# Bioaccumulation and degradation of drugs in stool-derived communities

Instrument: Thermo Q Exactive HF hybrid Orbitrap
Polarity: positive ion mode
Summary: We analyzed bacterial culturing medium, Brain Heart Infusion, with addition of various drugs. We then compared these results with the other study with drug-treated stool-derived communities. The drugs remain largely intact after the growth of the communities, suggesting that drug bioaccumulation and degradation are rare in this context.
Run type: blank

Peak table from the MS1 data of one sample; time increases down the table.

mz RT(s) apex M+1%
180.1020 134 8.3e5 -
184.9332 134 3.1e5 -
186.9302 134 1.9e5 -
77.0395 134 1.4e5 -
229.9069 134 1.1e5 -
355.8274 134 1.1e5 -
191.8856 134 9.2e4 -
117.0662 134 7.7e4 -
310.8061 134 7.6e4 -
377.7830 134 6.0e4 -
363.8096 134 6.0e4 -
230.9153 134 5.9e4 -
208.8177 134 5.8e4 -
438.6764 134 5.4e4 -
123.0808 134 5.4e4 -
174.1278 134 5.3e4 -
452.6498 134 5.0e4 -
108.0740 134 4.7e4 -
225.9596 134 4.4e4 -
249.0091 134 4.2e4 -
566.5702 134 4.1e4 -
212.0920 134 4.1e4 -
196.9420 134 3.5e4 -
214.0742 134 1.1e5 -
196.2221 134 6.9e4 -
324.7797 134 6.4e4 -
196.1559 134 6.2e4 -
440.6738 134 6.0e4 -
96.9222 134 5.9e4 -
140.0820 134 5.5e4 -
367.8041 134 5.3e4 -
235.1694 134 4.5e4 -
167.1069 134 4.2e4 -
144.0810 134 3.5e4 -
214.0802 135 2.1e5 -
196.1613 135 1.3e5 -
263.0247 135 8.2e4 -
200.1921 135 7.4e4 -
80.9484 135 7.0e4 -
142.0500 135 5.1e4 -
